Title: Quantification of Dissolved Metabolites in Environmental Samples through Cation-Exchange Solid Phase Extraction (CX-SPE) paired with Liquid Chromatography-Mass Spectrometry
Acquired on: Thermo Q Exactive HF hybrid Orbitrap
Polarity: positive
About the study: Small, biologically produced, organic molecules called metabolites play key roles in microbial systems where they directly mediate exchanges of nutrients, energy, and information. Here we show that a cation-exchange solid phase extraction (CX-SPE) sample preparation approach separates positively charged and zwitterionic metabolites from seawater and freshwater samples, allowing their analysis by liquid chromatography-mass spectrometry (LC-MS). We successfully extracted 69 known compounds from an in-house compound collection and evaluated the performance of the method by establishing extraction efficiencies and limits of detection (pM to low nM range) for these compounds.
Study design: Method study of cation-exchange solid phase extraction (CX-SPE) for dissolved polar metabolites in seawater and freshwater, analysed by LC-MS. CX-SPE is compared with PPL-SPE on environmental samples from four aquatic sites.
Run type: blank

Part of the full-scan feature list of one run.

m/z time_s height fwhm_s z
482.965 896 4.1e4 10 -
216.078 896 3.4e4 10 -
717.909 896 3.4e4 8 -
727.819 896 3.1e4 13 -
179.010 896 2.7e4 12 -
455.859 896 1.8e4 17 -
329.280 896 1.4e4 59 -
240.906 897 8.3e4 16 -
264.884 897 7.3e4 24 -
377.882 897 6.4e4 14 -
492.876 897 5.3e4 12 -
367.971 897 4.5e4 10 -
235.951 897 4.3e4 11 -
292.014 897 2.7e4 21 -
742.685 897 2.2e4 17 -
504.782 897 2.1e4 18 -
355.934 897 1.6e4 6 -
393.291 897 1.4e4 51 -
152.047 897 1.3e4 43 -
349.117 898 5.7e4 8 -
158.913 898 5.5e4 24 -
607.870 898 5.0e4 12 -
497.831 898 4.8e4 16 -
612.825 898 4.5e4 14 -
617.781 898 3.9e4 16 -
257.128 898 1.6e4 19 -
609.866 898 1.4e4 9 -
335.910 898 1.4e4 13 -
622.736 899 4.7e4 18 -
737.729 899 2.2e4 14 -
451.994 899 1.9e4 19 -
502.787 900 1.0e5 20 -
105.045 900 5.3e4 4 -
252.138 900 4.3e4 18 -
60.067 901 1.0e5 659 -
713.874 901 1.5e4 22 -
276.976 902 2.4e4 11 -
396.925 902 2.2e4 8 -
644.718 902 1.9e4 6 -
286.866 902 1.6e4 21 -
546.751 903 1.9e4 9 -
420.793 903 1.7e4 11 -
498.855 904 1.8e4 37 -
426.801 905 4.1e4 12 -
300.844 905 3.5e4 18 -
180.895 906 7.8e4 48 -
346.844 906 3.9e4 31 -
322.826 906 2.8e4 22 -
342.900 906 1.6e4 211 -
205.947 906 1.6e4 49 -
239.923 906 1.5e4 13 -
420.878 907 1.9e4 50 -
495.958 907 1.9e4 20 -
448.783 907 1.6e4 14 -
220.887 910 3.7e4 59 -
376.008 914 4.1e4 58 -
166.916 914 3.8e4 41 -
161.129 914 1.5e4 95 -
141.114 918 1.5e4 132 -
115.051 918 1.4e4 49 -
397.990 919 1.4e4 34 -
116.002 919 1.4e4 25 -
213.094 921 1.5e4 10 -
193.095 923 2.5e4 190 -
70.041 923 1.9e4 32 -
70.066 924 9.0e4 23 -
112.062 924 5.6e4 13 -
104.107 924 4.8e4 93 -
120.056 924 3.6e4 13 -
108.045 924 1.6e4 30 -
85.051 925 2.0e4 24 -
111.081 925 1.4e4 48 -
222.879 927 2.9e4 67 -
135.067 927 1.6e4 26 -
542.819 927 1.3e4 17 -
134.097 928 1.4e4 24 -
250.051 929 4.8e4 127 -
405.200 929 4.7e4 62 -
262.872 932 2.1e4 77 -
198.124 934 1.8e4 107 -
326.851 936 1.5e4 40 -
245.079 942 2.5e4 65 -
137.071 942 1.6e4 175 -
180.982 943 1.8e4 67 -
520.837 943 1.6e4 225 -
105.045 944 4.8e4 5 -
61.042 946 2.6e4 89 -
186.953 946 2.1e4 69 -
165.991 950 1.5e4 58 -
222.950 951 1.7e4 93 -
214.984 952 2.5e4 67 -
210.930 955 1.8e4 84 -
193.002 956 5.0e4 84 -
208.934 956 3.8e4 53 -
230.916 956 3.8e4 75 -
209.013 956 2.3e4 50 -
141.983 956 2.1e4 74 -
194.997 956 2.1e4 61 -
178.986 957 4.2e4 60 -
200.968 957 2.3e4 54 -
169.002 959 1.4e4 53 -
232.912 961 1.6e4 48 -
207.018 962 5.5e4 68 -
139.988 962 5.4e4 79 -
105.045 962 5.0e4 32 -
294.952 962 4.5e4 387 -
86.097 962 1.3e4 97 -
164.971 968 2.0e4 52 -
181.170 971 1.3e4 140 -
134.071 972 1.3e4 46 -
224.882 975 1.9e4 23 -
133.064 975 1.5e4 62 -
162.907 976 2.2e4 19 -
156.991 978 5.5e4 57 -
115.964 978 3.1e4 10 -
158.986 978 2.4e4 18 -
168.069 978 1.5e4 49 -
145.097 978 1.4e4 15 -
264.846 979 1.5e4 20 -
184.889 980 4.0e4 26 -
98.097 980 1.4e4 82 -
112.062 982 3.9e4 17 -
106.066 982 1.4e4 21 -
70.041 983 1.7e4 16 -
276.962 983 1.5e4 66 -
97.051 984 1.4e4 20 -
144.081 985 1.5e4 21 -
212.074 987 4.4e4 21 -
722.509 987 1.4e4 26 -
203.956 988 1.5e4 28 -
250.025 990 2.5e4 56 -
393.291 991 1.3e4 62 -
285.229 992 1.8e4 59 -
254.980 994 1.7e4 46 -
353.936 994 1.4e4 23 -
105.045 995 4.0e4 4 -
506.852 998 1.5e4 24 -
105.045 999 3.9e4 7 -
442.859 1003 2.1e4 231 -
102.034 1003 1.4e4 14 -
105.045 1005 4.6e4 9 -
366.874 1006 1.9e4 251 -
464.842 1006 1.6e4 142 -
213.094 1006 1.5e4 13 -
474.894 1007 1.4e4 135 -
61.068 1012 4.0e4 550 -
244.933 1015 4.3e4 174 -
105.045 1015 4.3e4 11 -
400.888 1018 7.9e4 218 -
133.097 1020 3.7e4 46 -
450.341 1023 1.4e4 77 -
266.915 1024 3.7e4 189 -
227.211 1028 2.2e4 16 -
184.889 1031 6.2e4 14 -
105.045 1031 4.3e4 12 -
224.881 1031 2.9e4 16 -
304.838 1031 1.4e4 14 -
162.907 1032 3.2e4 15 -
264.846 1032 1.6e4 14 -
100.040 1032 1.6e4 34 -
240.884 1032 1.6e4 13 -
290.853 1034 1.6e4 18 -
391.961 1038 2.0e4 139 -
102.034 1038 1.3e4 21 -
61.042 1041 3.1e4 110 -
344.892 1042 3.4e4 203 -
401.887 1042 2.4e4 83 -
382.877 1043 3.8e4 181 -
396.916 1043 3.3e4 181 -
304.899 1047 3.2e4 163 -
322.910 1052 5.6e4 212 -
105.045 1052 3.8e4 7 -
404.859 1052 2.3e4 122 -
399.891 1052 2.2e4 151 -
444.852 1052 1.4e4 155 -
482.836 1058 1.4e4 109 -
105.045 1059 3.9e4 8 -
321.914 1065 1.7e4 107 -
105.045 1066 3.7e4 5 -
120.056 1067 2.5e4 18 -
108.045 1067 1.5e4 28 -
97.051 1067 1.4e4 21 -
106.065 1067 1.4e4 18 -
108.081 1067 1.4e4 74 -
450.341 1068 1.4e4 40 -
120.081 1068 1.4e4 31 -
70.041 1070 1.7e4 30 -
506.852 1075 1.8e4 134 -
266.955 1080 1.8e4 11 -
178.058 1084 1.5e4 266 -
268.250 1086 1.4e4 122 -
374.904 1086 1.4e4 17 -
105.045 1087 4.0e4 16 -
137.071 1088 1.5e4 133 -
102.034 1089 1.5e4 45 -
278.903 1093 3.6e4 361 -
152.047 1094 1.4e4 174 -
176.139 1095 2.2e4 308 -
422.869 1097 4.2e4 191 -
147.055 1101 1.4e4 199 -
264.937 1106 1.5e4 9 -
105.045 1107 3.5e4 23 -
242.955 1107 2.4e4 11 -
113.108 1113 1.1e5 4 -
103.087 1113 1.0e5 4 -
155.087 1113 7.7e4 326 -
99.092 1113 7.4e4 4 -
115.964 1113 7.1e4 7 -
100.087 1113 6.7e4 4 -
102.067 1113 6.1e4 4 -
130.098 1113 5.6e4 5 -
101.108 1113 5.6e4 4 -
144.113 1113 3.1e4 9 -
142.098 1113 2.2e4 31 -
102.075 1113 1.8e4 16 -
139.098 1113 1.7e4 26 -
86.072 1113 1.7e4 17 -
141.102 1113 1.5e4 93 -
112.062 1114 5.0e4 18 -
120.056 1114 3.2e4 17 -
97.051 1114 1.7e4 26 -
108.045 1114 1.5e4 36 -
134.096 1114 1.4e4 10 -
106.065 1114 1.4e4 22 -
96.056 1115 5.1e4 17 -
70.041 1115 1.6e4 23 -
144.081 1118 1.5e4 18 -
397.398 1119 1.5e4 51 -
135.067 1119 1.4e4 79 -
308.886 1120 1.4e4 12 -
212.033 1121 6.9e4 385 -
256.059 1121 3.1e4 383 -
134.071 1121 1.4e4 125 -
442.274 1122 1.4e4 141 -
126.077 1123 2.1e4 68 -
103.095 1124 1.4e4 290 -
165.102 1127 1.4e4 12 -
352.259 1128 1.6e4 38 -
89.060 1128 1.4e4 33 -
206.046 1130 1.3e4 99 -
220.925 1131 1.4e4 109 -
61.042 1136 3.4e4 75 -
105.045 1138 3.8e4 14 -
292.036 1140 1.8e4 296 -
105.045 1144 3.3e4 4 -
166.975 1153 4.1e4 386 -
105.045 1153 3.2e4 13 -
97.051 1153 2.0e4 18 -
141.091 1154 1.4e4 52 -
134.096 1156 1.4e4 6 -
137.071 1157 1.4e4 25 -
356.856 1162 1.5e4 64 -
84.081 1164 1.4e4 32 -
105.045 1165 3.0e4 4 -
186.912 1166 4.2e4 231 -
188.128 1166 1.4e4 62 -
98.097 1166 1.4e4 80 -
77.039 1168 2.0e4 266 -
105.045 1170 3.1e4 9 -
290.955 1173 1.7e4 12 -
449.338 1174 4.0e4 131 -
486.865 1174 1.6e4 25 -
61.061 1178 5.0e4 625 -
105.045 1183 3.1e4 39 -
322.867 1184 1.5e4 32 -
96.056 1189 5.1e4 23 -
97.051 1189 1.9e4 24 -
108.045 1189 1.7e4 41 -
85.051 1189 1.6e4 117 -
120.056 1190 2.9e4 25 -
107.061 1190 1.9e4 41 -
61.042 1191 3.6e4 130 -
98.060 1192 1.9e4 96 -
70.041 1192 1.7e4 25 -
134.071 1192 1.4e4 49 -
112.062 1193 5.0e4 23 -
164.007 1194 8.8e4 730 -
103.956 1194 1.6e4 233 -
98.097 1194 1.4e4 33 -
175.119 1196 2.0e4 42 -
80.948 1198 5.4e4 386 -
130.958 1200 2.5e4 217 -
506.852 1200 1.4e4 8 -
326.851 1202 1.8e4 165 -
108.081 1204 1.4e4 120 -
218.936 1205 3.3e4 261 -
402.883 1206 3.6e4 154 -
402.016 1206 1.9e4 181 -
226.904 1207 3.8e4 202 -
274.936 1207 1.5e4 160 -
340.041 1207 1.4e4 17 -
101.079 1207 1.4e4 52 -
318.900 1208 5.7e4 176 -
294.874 1208 1.8e4 132 -
304.175 1208 1.4e4 103 -
252.025 1209 2.5e4 379 -
146.926 1209 1.9e4 229 -
273.146 1210 1.4e4 148 -
164.930 1212 3.7e4 220 -
134.071 1212 1.3e4 88 -
222.879 1213 2.8e4 99 -
286.859 1213 2.4e4 163 -
296.053 1214 4.0e4 318 -
360.867 1214 2.3e4 113 -
82.945 1214 2.3e4 283 -
212.936 1216 1.3e4 71 -
393.291 1217 1.4e4 101 -
438.846 1218 1.4e4 29 -
526.884 1219 2.1e4 107 -
240.918 1224 2.5e4 186 -
167.093 1224 1.5e4 19 -
144.934 1224 1.3e4 79 -
362.023 1225 3.3e4 228 -
184.920 1225 3.1e4 221 -
191.018 1225 1.4e4 17 -
78.956 1226 4.3e4 388 -
202.933 1226 3.2e4 176 -
322.867 1226 1.4e4 60 -
183.102 1226 1.4e4 62 -
250.892 1227 4.9e4 215 -
203.956 1227 2.9e4 140 -
486.865 1228 1.7e4 96 -
230.140 1228 1.4e4 29 -
290.884 1235 3.1e4 163 -
120.941 1235 1.6e4 202 -
380.900 1238 2.7e4 129 -
358.918 1238 1.4e4 58 -
376.849 1239 3.5e4 162 -
366.874 1239 1.4e4 27 -
96.958 1245 3.7e4 193 -
145.097 1252 1.7e4 52 -
160.901 1252 1.4e4 45 -
148.112 1252 1.4e4 24 -
82.027 1253 1.4e4 138 -
262.872 1256 2.1e4 106 -
197.017 1257 2.0e4 148 -
299.258 1258 1.3e4 19 -
297.960 1259 1.4e4 75 -
210.930 1260 1.4e4 87 -
296.918 1261 5.3e4 207 -
424.864 1261 2.5e4 70 -
232.912 1261 1.6e4 47 -
164.971 1261 1.5e4 168 -
252.928 1262 1.4e4 67 -
123.041 1263 2.4e4 200 -
178.986 1264 2.9e4 147 -
193.002 1265 3.2e4 46 -
121.966 1265 2.1e4 132 -
358.918 1265 1.3e4 33 -
464.883 1267 1.9e4 48 -
398.841 1267 1.4e4 116 -
116.002 1268 2.5e4 162 -
120.024 1269 2.8e4 107 -
214.984 1269 1.6e4 194 -
141.983 1270 1.7e4 117 -
230.916 1273 3.7e4 162 -
198.001 1273 2.5e4 160 -
374.857 1273 1.8e4 99 -
310.877 1274 8.6e4 191 -
208.934 1274 2.8e4 145 -
142.948 1274 2.5e4 219 -
244.906 1274 2.4e4 141 -
346.844 1274 1.9e4 200 -
548.865 1274 1.4e4 28 -
200.968 1275 1.5e4 109 -
180.982 1275 1.3e4 39 -
186.953 1276 1.6e4 89 -
164.067 1276 1.5e4 218 -
268.893 1279 4.9e4 132 -
136.950 1279 2.6e4 114 -
458.025 1279 1.5e4 55 -
273.146 1279 1.5e4 32 -
220.925 1279 1.4e4 128 -
322.867 1279 1.4e4 18 -
380.875 1280 3.7e4 103 -
239.923 1280 1.6e4 114 -
304.175 1280 1.4e4 11 -
356.856 1280 1.4e4 105 -
181.033 1282 9.9e4 238 -
180.044 1282 8.1e4 264 -
332.869 1282 2.2e4 35 -
102.034 1282 1.7e4 144 -
139.123 1283 4.6e4 185 -
143.154 1283 1.5e4 55 -
147.055 1283 1.5e4 109 -
223.977 1283 1.4e4 23 -
328.843 1284 2.1e4 58 -
270.885 1285 1.1e5 246 -
452.881 1285 1.7e4 99 -
102.013 1285 1.5e4 107 -
202.922 1286 1.0e5 165 -
119.040 1286 3.4e4 100 -
138.091 1287 1.1e5 386 -
340.882 1287 7.9e4 175 -
300.885 1287 3.5e4 246 -
157.028 1287 2.6e4 139 -
374.904 1287 2.5e4 106 -
208.939 1287 2.4e4 55 -
206.046 1287 1.4e4 46 -
304.860 1288 1.9e4 69 -
138.103 1291 1.1e5 4 -
129.102 1291 9.8e4 4 -
101.108 1291 8.6e4 4 -
150.103 1291 8.1e4 7 -
144.077 1291 7.2e4 4 -
140.118 1291 5.2e4 4 -
169.097 1291 1.5e4 4 -
125.095 1292 2.5e4 4 -
